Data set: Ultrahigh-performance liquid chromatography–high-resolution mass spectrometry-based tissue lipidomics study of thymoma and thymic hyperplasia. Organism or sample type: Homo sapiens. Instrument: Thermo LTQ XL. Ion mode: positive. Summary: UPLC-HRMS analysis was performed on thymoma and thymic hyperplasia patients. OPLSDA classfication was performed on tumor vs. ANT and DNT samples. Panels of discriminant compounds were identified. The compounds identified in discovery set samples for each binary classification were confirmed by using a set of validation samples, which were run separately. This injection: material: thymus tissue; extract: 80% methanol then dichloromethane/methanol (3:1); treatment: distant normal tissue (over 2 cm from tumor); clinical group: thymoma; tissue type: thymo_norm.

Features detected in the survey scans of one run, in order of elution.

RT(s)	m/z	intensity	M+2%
868	665.588	3.2e3	-
868	198.722	3.0e3	-
869	544.455	1.8e4	-
869	868.674	6.0e3	-
869	686.554	3.7e3	-
870	294.981	5.1e3	-
870	868.686	4.7e3	-
870	602.581	4.0e3	-
870	425.360	3.6e3	-
870	604.599	3.3e3	-
871	698.253	3.4e4	-
871	654.600	4.2e3	-
871	752.637	3.6e3	-
871	988.777	3.6e3	-
872	800.613	1.7e4	-
872	674.642	7.8e3	-
872	651.636	6.5e3	-
872	626.570	5.8e3	-
872	648.649	5.6e3	-
872	964.813	4.6e3	-
872	614.595	3.8e3	-
872	701.249	3.7e3	-
873	956.787	1.4e4	-
873	972.783	5.3e3	-
873	855.736	4.9e3	-
873	663.453	3.7e3	-
873	794.895	3.6e3	-
873	902.695	3.2e3	-
874	250.955	5.4e4	-
874	774.598	3.3e4	12
874	748.581	5.4e3	-
874	658.621	5.2e3	-
874	832.660	3.1e3	-
874	634.623	3.0e3	-
875	151.096	6.0e3	-
875	780.668	6.0e3	-
876	706.596	3.2e4	-
876	251.143	1.1e4	-
876	824.613	5.5e3	-
876	725.675	4.3e3	-
876	1122.782	4.1e3	-
876	1000.813	3.9e3	-
876	973.787	3.8e3	-
877	784.664	7.3e4	10
877	760.642	1.5e4	-
877	572.486	1.4e4	-
877	990.829	1.2e4	-
877	650.644	9.1e3	-
877	732.610	9.0e3	-
877	592.600	7.9e3	-
877	740.636	6.6e3	-
877	962.798	6.1e3	-
877	988.812	4.1e3	-
877	778.653	3.6e3	-
877	829.718	3.4e3	-
877	726.675	3.3e3	-
877	990.793	3.3e3	-
877	196.154	3.3e3	-
878	522.595	2.0e4	-
878	766.652	1.4e4	-
878	978.829	7.6e3	-
878	768.668	7.0e3	-
878	998.799	3.6e3	-
878	752.689	3.5e3	-
878	637.657	3.4e3	-
878	885.658	3.2e3	-
878	670.596	3.1e3	-
879	908.766	1.3e4	22
879	792.667	9.8e3	-
879	638.653	6.2e3	-
879	777.777	5.6e3	-
879	845.699	5.3e3	-
879	826.629	4.1e3	-
879	966.793	3.8e3	-
879	754.652	3.8e3	-
879	487.037	3.7e3	-
879	133.104	3.0e3	-
880	794.684	3.0e4	11
880	741.640	3.1e3	-
881	660.638	2.5e4	-
881	550.626	1.3e4	-
881	950.798	1.0e4	-
881	718.595	9.7e3	-
881	954.771	7.7e3	-
881	143.154	7.2e3	-
881	878.740	4.8e3	-
881	924.783	4.8e3	-
881	312.016	4.4e3	-
881	118.122	3.5e3	-
882	827.697	4.3e4	-
882	820.699	1.9e4	-
882	860.267	1.6e4	63
882	884.730	5.3e3	-
882	673.537	5.1e3	-
882	793.671	4.9e3	-
882	786.657	3.5e3	-
884	850.709	3.3e3	-
884	916.758	3.0e3	-
885	932.788	2.8e4	14
885	871.643	1.5e4	-
885	904.756	1.4e4	-
885	833.707	1.2e4	-
885	846.618	9.5e3	-
885	608.595	9.4e3	-
885	823.661	7.4e3	-
885	922.767	6.8e3	-
885	960.729	6.5e3	-
885	646.647	5.3e3	-
885	719.598	4.8e3	-
885	551.629	4.6e3	-
885	802.713	4.3e3	-
885	696.610	3.6e3	-
885	960.808	3.4e3	-
885	1005.624	3.3e3	-
885	244.190	3.0e3	-
887	878.697	5.1e4	12
887	1025.824	3.5e3	-
887	431.382	3.0e3	-
888	948.782	1.2e4	-
888	814.668	7.9e3	-
888	710.515	6.1e3	-
888	920.750	5.4e3	-
888	803.666	5.0e3	-
888	802.644	3.6e3	-
888	642.565	3.6e3	-
888	104.114	3.4e3	-
888	794.909	3.0e3	-
889	634.611	3.6e4	-
889	776.649	1.1e4	27
889	679.668	8.2e3	-
889	812.694	6.2e3	-
889	694.595	3.6e3	-
890	828.681	1.9e4	19
890	619.525	1.5e4	-
890	667.506	8.2e3	-
890	904.711	7.2e3	-
890	722.627	6.5e3	-
890	946.767	6.4e3	-
890	600.517	6.1e3	-
890	610.538	4.3e3	-
890	682.484	3.3e3	-
890	624.233	3.1e3	-
890	540.532	3.1e3	-
891	852.681	1.3e4	-
891	974.798	8.8e3	-
891	635.498	4.0e3	-
891	663.450	3.9e3	-
891	566.548	3.5e3	-
891	859.718	3.3e3	-
891	638.607	3.3e3	-
891	429.285	3.2e3	-
892	666.600	2.4e4	-
892	238.094	1.2e4	-
892	134.986	1.0e4	-
892	949.785	6.4e3	-
892	518.454	5.1e3	-
892	158.117	4.4e3	-
892	579.533	4.2e3	-
892	921.753	4.0e3	-
892	876.725	3.6e3	-
893	668.617	7.1e4	4
893	680.478	3.2e4	-
893	694.631	1.1e4	-
893	831.691	6.0e3	-
893	726.622	4.5e3	-
893	936.761	4.2e3	-
893	733.614	3.7e3	-
893	748.642	3.6e3	-
894	854.697	4.4e4	12
894	662.642	9.1e3	-
894	832.696	5.6e3	-
894	645.539	4.3e3	-
894	786.676	3.6e3	-
894	180.101	3.1e3	-
894	998.799	3.0e3	-
895	736.539	5.7e3	-
895	1001.818	4.6e3	-
895	705.719	3.7e3	-
895	877.727	3.5e3	-
896	1136.799	2.7e4	21
896	902.740	8.4e3	-
896	1153.826	7.6e3	-
896	758.626	4.2e3	-
896	174.127	4.0e3	-
896	916.783	3.8e3	-
896	236.112	3.4e3	-
897	798.678	2.1e4	14
897	580.600	5.9e3	-
897	812.674	3.1e3	-
898	658.648	3.9e3	-
899	930.772	2.6e4	-
899	956.787	2.3e4	-
899	928.755	1.5e4	-
899	679.705	6.7e3	-
899	920.705	3.7e3	-
899	121.120	3.6e3	-
900	684.611	4.2e4	7
900	958.803	2.3e4	-
900	803.698	1.9e4	-
900	844.675	1.5e4	-
900	744.668	1.0e4	-
900	568.564	8.9e3	-
900	716.637	7.3e3	-
900	880.712	6.7e3	-
900	992.844	6.1e3	28
900	964.815	4.8e3	-
900	962.781	4.0e3	-
900	228.195	4.0e3	-
900	606.634	3.9e3	-
901	870.690	1.1e4	23
901	223.148	9.3e3	-
901	818.659	6.6e3	-
901	800.302	6.6e3	58
901	776.269	5.8e3	-
901	560.574	3.0e3	-
902	940.793	4.2e4	-
902	660.662	8.6e3	-
902	652.658	7.0e3	-
902	670.607	4.9e3	-
903	974.747	4.3e4	20
903	815.672	2.9e4	-
903	815.633	1.3e4	-
903	894.690	7.8e3	-
903	829.700	5.9e3	-
904	816.755	8.1e3	-
904	114.065	6.7e3	-
904	204.178	4.2e3	-
904	896.709	4.0e3	-
904	815.494	3.9e3	-
905	885.661	5.4e4	13
905	667.669	4.6e4	6
905	837.678	4.0e4	12
905	656.580	2.7e4	-
905	608.632	1.1e4	-
905	203.927	9.0e3	-
905	827.675	8.9e3	-
905	816.628	7.3e3	-
905	599.578	7.2e3	-
905	861.734	7.1e3	-
905	816.788	5.7e3	-
905	640.621	4.8e3	-
905	899.712	3.6e3	-
905	797.686	3.3e3	-
906	828.689	3.4e4	12
906	775.270	1.3e4	-
906	953.647	7.4e3	-
906	1019.639	6.9e3	-
906	338.341	3.9e3	-
906	853.652	3.6e3	-
907	734.627	3.0e4	-
907	815.651	1.2e4	-
907	942.798	7.1e3	-
907	604.600	6.4e3	-
907	815.509	3.2e3	-
907	692.652	3.1e3	-
908	762.658	4.9e4	8
908	482.951	1.0e4	-
908	532.543	5.4e3	-
908	982.803	5.1e3	-
908	636.554	3.6e3	-
908	687.553	3.3e3	-
908	736.540	3.1e3	-
908	821.703	3.1e3	-
908	806.812	3.0e3	-
909	828.643	8.0e3	-
909	676.658	7.5e3	-
909	701.569	6.3e3	-
909	936.808	3.9e3	-
909	794.908	3.5e3	-
909	275.277	3.2e3	-
910	788.673	2.2e4	-
910	196.842	8.9e3	-
910	838.706	5.4e3	-
910	808.699	5.1e3	-
910	852.644	4.1e3	-
910	186.148	3.6e3	-
910	646.647	3.5e3	-
911	802.629	1.7e4	-
911	860.730	1.0e4	-
911	746.626	7.2e3	-
911	805.809	6.3e3	-
911	923.771	4.0e3	-
911	684.648	3.9e3	-
912	906.257	4.4e4	60
912	938.777	1.5e4	-
912	910.745	8.5e3	-
912	648.662	5.4e3	-
912	198.731	4.7e3	-
912	934.285	4.7e3	73
912	980.787	3.9e3	-
912	111.055	3.5e3	-
912	112.050	3.2e3	-
913	794.684	1.0e4	-
913	950.797	1.0e4	25
913	976.814	7.2e3	-
913	834.674	5.4e3	-
913	151.096	4.6e3	-
913	758.627	3.5e3	-
913	769.671	3.3e3	-
914	123.055	4.0e4	-
914	786.657	1.2e4	-
914	822.715	1.1e4	-
914	560.574	9.9e3	-
914	637.658	7.3e3	-
914	857.751	6.9e3	-
914	198.726	6.0e3	-
914	878.741	5.9e3	-
915	598.574	2.0e4	-
915	665.689	1.9e4	-
915	761.645	9.5e3	-
915	797.703	3.9e3	-
915	794.900	3.8e3	-
915	843.729	3.4e3	-
915	626.569	3.3e3	-
916	652.658	6.5e3	-
916	171.185	3.5e3	-
916	586.538	3.4e3	-
918	103.111	7.0e4	-
918	596.595	2.8e4	-
918	912.761	2.7e4	-
918	624.627	2.7e4	-
918	715.584	9.3e3	-
918	643.632	8.0e3	-
918	964.793	6.4e3	-
918	823.718	5.7e3	-
918	121.120	4.6e3	-
918	874.746	3.3e3	-
918	429.237	3.2e3	-
918	194.117	3.1e3	-
918	1071.327	3.0e3	-
919	130.086	1.6e4	-
919	724.642	1.0e4	-
919	836.730	8.6e3	-
919	831.701	8.2e3	-
919	750.657	7.9e3	-
919	662.641	5.7e3	-
919	133.104	4.1e3	-
919	909.713	3.6e3	-
919	117.146	3.1e3	-
920	958.804	4.4e4	-
920	904.757	3.0e4	-
920	862.746	2.0e4	-
920	109.075	3.9e3	-
920	906.728	3.3e3	-
920	853.726	3.0e3	-
921	930.772	2.5e4	-
921	814.688	1.4e4	-
921	696.611	6.9e3	-
921	879.744	5.0e3	-
921	967.812	4.9e3	-
921	823.656	3.5e3	-
922	636.627	5.3e4	7
922	856.712	1.6e4	31
922	668.652	6.7e3	-
922	840.704	5.6e3	-
922	722.626	5.2e3	-
922	909.791	4.6e3	-
922	990.810	3.4e3	-
923	886.746	2.0e4	-
923	960.819	1.7e4	-
923	880.712	1.1e4	-
923	804.681	9.7e3	-
923	936.819	9.4e3	-
923	681.684	7.2e3	-
923	882.729	4.7e3	-
923	842.705	3.5e3	-
923	429.246	3.3e3	-
924	695.536	6.2e3	-
924	101.867	6.1e3	-
924	813.680	6.0e3	-
924	874.649	3.9e3	-
924	775.660	3.7e3	-
925	760.642	2.4e4	-
925	647.555	9.9e3	-
925	884.850	7.6e3	-
925	732.829	4.7e3	-
925	929.906	4.7e3	-
925	893.718	4.4e3	-
925	158.117	4.1e3	-
925	983.807	3.6e3	-
925	877.865	3.3e3	-
926	664.658	9.3e3	-
926	628.599	6.8e3	-
926	837.734	5.1e3	-
926	666.636	4.7e3	-
926	919.733	4.4e3	-
926	992.826	4.2e3	-
926	902.778	3.7e3	-
926	607.562	3.5e3	-
926	748.642	3.1e3	-
927	668.616	5.9e3	-
927	660.662	5.0e3	-
927	531.348	4.7e3	-
928	685.614	1.4e4	-
928	273.493	5.8e3	-
928	826.710	5.8e3	-
928	984.818	3.3e3	-
929	608.631	7.5e3	-
929	774.657	6.8e3	-
929	817.696	3.4e3	-
